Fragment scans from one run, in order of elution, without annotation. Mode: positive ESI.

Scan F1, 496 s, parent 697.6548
184.072:71% 200.950:2%
360.323:100% 361.326:24%
362.325:3% 694.118:3%
695.118:6% 696.119:3%

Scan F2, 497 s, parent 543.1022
135.005:7% 158.959:5%
200.952:38% 204.047:5%
256.266:30% 257.259:5%
270.961:5% 283.258:12%
284.295:7% 311.204:5%
311.255:7% 311.293:19%
540.536:6% 541.382:33%
543.098:100%

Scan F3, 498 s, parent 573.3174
125.934:7% 126.943:37%
135.000:6% 181.062:5%
184.074:6% 196.050:6%
200.960:5% 223.073:19%
241.082:5% 242.012:9%
273.043:5% 469.370:6%
470.338:14% 470.363:17%
470.391:16% 471.342:5%
473.260:4% 473.334:5%
476.343:6% 491.339:13%
492.319:6% 492.351:9%
493.368:5% 508.311:6%
509.329:8% 509.367:7%
539.989:5% 573.320:100%

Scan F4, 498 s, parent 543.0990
134.999:4% 173.041:2%
200.915:2% 200.949:8%
223.067:1% 225.050:1%
225.065:2% 252.860:2%
256.260:5% 284.260:1%
284.303:2% 301.041:1%
311.292:7% 312.298:1%
541.266:2% 541.383:31%
541.512:1% 541.555:1%
543.099:100%

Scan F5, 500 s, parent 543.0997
134.999:1% 200.953:4%
224.068:1% 226.041:1%
256.253:2% 299.063:1%
300.053:1% 301.063:1%
540.534:1% 541.387:7%
543.100:100%

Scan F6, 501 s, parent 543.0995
135.003:2% 176.063:1%
184.890:2% 198.967:1%
200.950:9% 225.040:1%
252.865:1% 252.897:1%
254.942:1% 256.264:7%
257.256:3% 270.973:3%
283.049:1% 284.270:1%
284.293:3% 299.055:1%
311.297:3% 312.287:2%
540.543:2% 541.269:1%
541.393:10% 541.486:1%
541.535:1% 543.096:100%

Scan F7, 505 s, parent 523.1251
167.051:4% 184.883:5%
185.867:3% 200.881:3%
200.957:4% 221.928:3%
223.055:6% 225.045:9%
226.035:5% 227.046:3%
252.873:7% 283.040:3%
298.997:3% 299.040:8%
300.052:5% 520.477:3%
523.126:100%

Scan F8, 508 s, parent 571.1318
148.978:1% 174.953:3%
184.878:1% 200.952:2%
250.878:1% 252.873:2%
265.238:2% 283.262:2%
284.293:3% 296.900:2%
299.053:1% 300.072:2%
311.283:4% 312.280:2%
312.312:1% 344.776:1%
507.319:2% 542.922:1%
543.099:18% 544.015:1%
544.100:10% 545.101:6%
546.106:2% 568.550:4%
569.563:2% 571.131:100%

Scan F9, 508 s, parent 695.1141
97.096:4% 135.001:7%
158.963:9% 159.010:3%
184.071:7% 185.076:7%
200.948:12% 216.923:13%
218.924:3% 226.948:19%
270.984:4% 286.941:4%
360.284:3% 360.331:3%
514.450:4% 560.265:15%
616.885:3% 692.535:3%
693.119:100% 695.114:52%

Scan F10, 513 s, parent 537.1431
148.001:7% 149.022:3%
184.084:3% 200.950:14%
256.260:3% 284.283:4%
299.048:3% 395.248:3%
413.254:3% 413.292:3%
484.241:9% 485.249:4%
502.237:4% 537.138:100%

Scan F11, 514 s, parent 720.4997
121.103:4% 131.088:4%
134.999:5% 145.102:4%
146.986:6% 158.966:4%
174.953:14% 177.047:3%
183.119:4% 184.073:100%
185.065:7% 200.947:17%
226.950:6% 238.249:10%
242.938:9% 244.983:10%
251.235:5% 253.227:3%
270.967:5% 301.138:5%
308.273:3% 310.863:4%
310.914:5% 310.931:5%
336.224:9% 352.901:3%
378.832:5% 378.917:11%
385.276:25% 386.260:5%
441.295:5% 442.269:3%
540.481:13% 541.473:4%
718.526:3% 718.567:4%

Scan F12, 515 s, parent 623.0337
200.956:12% 206.969:5%
218.921:6% 226.923:6%
226.951:13% 246.917:6%
269.931:6% 289.943:10%
309.953:6% 310.947:5%
329.958:7% 331.955:16%
351.967:10% 353.945:7%
371.961:5% 373.968:7%
393.967:19% 411.996:6%
413.971:13% 414.965:7%
415.971:7% 433.964:6%
455.985:24% 457.989:6%
475.993:23% 476.964:6%
477.994:44% 478.983:11%
493.987:8% 539.905:6%
540.006:100% 541.006:10%
557.880:5% 558.016:24%
621.213:6% 623.030:98%

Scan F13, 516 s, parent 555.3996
158.966:1% 187.058:9%
191.185:1% 200.947:1%
216.921:2% 226.954:1%
233.064:1% 289.153:1%
349.059:1% 400.968:1%
429.262:1% 489.319:1%
553.155:1% 555.398:100%

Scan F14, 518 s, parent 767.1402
155.034:3% 160.113:3%
167.067:3% 174.955:4%
183.989:3% 184.045:3%
184.072:32% 187.036:4%
200.950:9% 216.922:3%
226.951:32% 232.913:5%
294.313:3% 301.045:3%
310.310:6% 330.267:4%
341.275:3% 357.024:3%
362.927:10% 366.153:3%
372.956:3% 403.342:3%
441.264:4% 560.201:4%
560.247:10% 561.273:8%
612.846:4% 623.477:5%
623.519:8% 624.518:5%
639.447:4% 758.516:3%
764.405:4% 764.454:4%
765.489:3% 767.130:100%

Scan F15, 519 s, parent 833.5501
124.999:3% 146.979:10%
184.072:100% 185.076:11%
200.952:4% 226.947:6%
301.142:3% 555.295:3%
555.398:56% 556.405:24%
557.392:3% 560.260:2%
649.505:2% 650.588:4%
651.528:3% 651.560:3%
774.573:2% 775.530:3%
776.519:2%

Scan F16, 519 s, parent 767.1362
107.084:6% 121.104:4%
134.103:4% 135.002:4%
146.980:8% 158.966:8%
164.996:4% 174.960:4%
184.071:26% 200.946:18%
203.173:8% 225.042:4%
226.951:26% 242.931:4%
310.312:8% 330.275:7%
337.266:21% 338.274:6%
339.286:4% 349.066:4%
356.067:5% 362.907:8%
430.854:4% 441.248:5%
441.290:6% 457.322:4%
498.877:4% 560.247:9%
561.268:6% 623.505:14%
624.498:13% 626.505:4%
764.465:4% 764.515:4%
765.027:4% 767.131:100%

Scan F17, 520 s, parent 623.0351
167.999:17% 189.963:13%
208.968:10% 218.929:9%
226.946:13% 270.978:12%
287.922:12% 289.927:10%
289.998:17% 290.909:11%
311.937:12% 331.956:30%
340.336:10% 351.951:23%
353.953:17% 373.964:15%
393.959:32% 413.924:12%
413.979:31% 415.972:24%
455.965:34% 455.989:28%
457.982:24% 475.990:47%
477.009:10% 477.977:55%
478.978:14% 539.992:100%
540.962:9% 541.006:32%
555.393:36% 556.396:10%
557.959:14% 558.015:52%
559.002:16% 621.187:16%

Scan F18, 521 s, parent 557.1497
158.961:7% 174.082:2%
187.049:4% 216.922:5%
217.080:3% 226.952:10%
302.140:2% 555.282:5%
555.395:100% 557.155:31%

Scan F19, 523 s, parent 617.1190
200.951:1% 225.061:1%
226.946:1% 285.000:1%
299.064:2% 300.058:1%
301.058:1% 337.105:1%
355.067:1% 357.059:1%
539.987:1% 617.118:100%

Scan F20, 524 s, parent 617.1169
223.061:1% 224.066:1%
225.046:2% 227.042:1%
299.061:2% 300.059:1%
301.056:2% 302.060:1%
356.061:1% 357.068:1%
617.118:100%

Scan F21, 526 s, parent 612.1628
134.989:4% 135.006:4%
158.967:4% 167.056:7%
200.951:15% 207.033:4%
223.062:81% 224.067:17%
224.983:3% 225.043:71%
226.043:13% 227.040:8%
245.076:23% 246.080:4%
266.998:4% 268.974:4%
281.052:12% 283.032:4%
285.003:13% 286.010:3%
297.085:10% 299.061:100%
300.058:32% 301.053:12%
303.001:4% 303.028:9%
355.070:59% 356.071:22%
357.059:8% 359.012:3%
373.081:6% 418.988:3%
579.388:4% 609.160:4%
609.219:5% 610.220:5%

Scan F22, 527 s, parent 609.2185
104.106:4% 158.945:4%
167.061:5% 184.071:26%
200.893:6% 200.952:100%
223.028:8% 223.058:31%
224.066:8% 224.886:4%
225.042:34% 226.037:6%
226.953:12% 227.030:4%
245.080:49% 270.975:6%
281.052:14% 285.001:6%
287.099:6% 297.080:8%
299.063:95% 300.028:5%
300.057:15% 301.139:5%
303.021:5% 336.899:5%
336.937:10% 345.101:7%
355.066:44% 356.066:4%
373.071:9% 543.097:4%
579.346:5% 579.386:6%
580.392:7% 609.225:16%

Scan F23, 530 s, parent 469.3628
200.952:14% 204.016:5%
322.750:4% 329.175:5%
467.102:100% 469.363:42%

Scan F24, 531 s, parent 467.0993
107.084:2% 134.999:6%
161.018:2% 200.955:2%
329.146:2% 329.177:3%
467.101:100%

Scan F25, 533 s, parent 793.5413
104.109:5% 146.984:27%
184.071:62% 200.954:7%
216.920:9% 226.948:18%
270.973:5% 320.841:5%
320.870:6% 349.058:23%
362.923:6% 441.243:6%
456.819:7% 461.240:6%
469.294:6% 469.362:22%
481.226:6% 520.465:5%
520.497:7% 542.489:82%
543.363:5% 543.434:8%
543.489:34% 544.490:5%
666.340:6% 666.484:100%
667.382:5% 667.490:43%
668.488:20% 725.487:23%
725.553:85% 726.496:21%
726.574:23% 727.520:6%
727.559:10% 793.551:5%

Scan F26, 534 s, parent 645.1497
177.000:4% 184.890:7%
244.979:4% 258.902:3%
284.989:3% 355.062:4%
365.131:6% 421.984:3%
456.908:3% 617.112:11%
618.111:7% 619.130:4%
620.099:3% 642.460:3%
642.872:3% 643.118:4%
643.335:4% 643.498:4%
645.147:100%

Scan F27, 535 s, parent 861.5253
102.049:5% 103.127:7%
146.976:25% 158.962:7%
184.072:14% 188.005:5%
200.953:15% 216.922:19%
218.919:11% 226.950:26%
280.259:7% 320.861:7%
336.934:7% 375.264:6%
413.274:11% 507.953:6%
520.496:7% 542.493:71%
543.437:8% 543.492:28%
544.477:7% 666.482:100%
667.361:7% 667.485:30%
668.496:21% 725.269:6%
725.433:6% 725.557:78%
726.566:58% 727.495:6%
727.565:9% 858.519:6%

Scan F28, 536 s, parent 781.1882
184.073:2% 200.955:1%
226.950:1% 299.057:1%
300.064:1% 355.066:1%
356.066:1% 357.065:1%
360.026:1% 361.032:1%
542.486:2% 666.482:1%
725.567:1% 781.187:100%

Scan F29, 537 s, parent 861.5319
146.981:15% 158.962:11%
184.073:13% 185.088:5%
200.950:13% 226.953:22%
252.910:5% 279.272:5%
294.939:5% 352.903:5%
413.240:5% 430.898:7%
436.786:5% 456.843:5%
471.189:6% 542.492:100%
543.500:40% 544.500:13%
560.260:6% 588.796:7%
592.813:5% 646.427:5%
666.363:14% 666.402:15%
666.476:82% 667.488:41%
668.498:9% 721.525:5%
725.391:5% 725.543:69%
726.503:11% 726.556:35%
727.546:14% 802.549:5%
858.189:5% 858.676:5%

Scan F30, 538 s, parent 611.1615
104.098:1% 112.049:1%
135.003:2% 145.041:1%
158.965:1% 184.070:2%
199.893:1% 200.949:12%
202.996:1% 207.038:1%
216.926:1% 223.064:1%
226.952:2% 270.981:1%
299.065:2% 331.233:1%
336.925:2% 374.080:1%
414.383:1% 608.183:1%
609.167:1% 609.296:1%
611.162:100%

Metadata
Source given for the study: animalia
Mass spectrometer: maXis
Preparation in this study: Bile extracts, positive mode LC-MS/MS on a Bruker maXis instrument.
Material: bile
Method: positive mode LC-MS/MS, maXis
Study: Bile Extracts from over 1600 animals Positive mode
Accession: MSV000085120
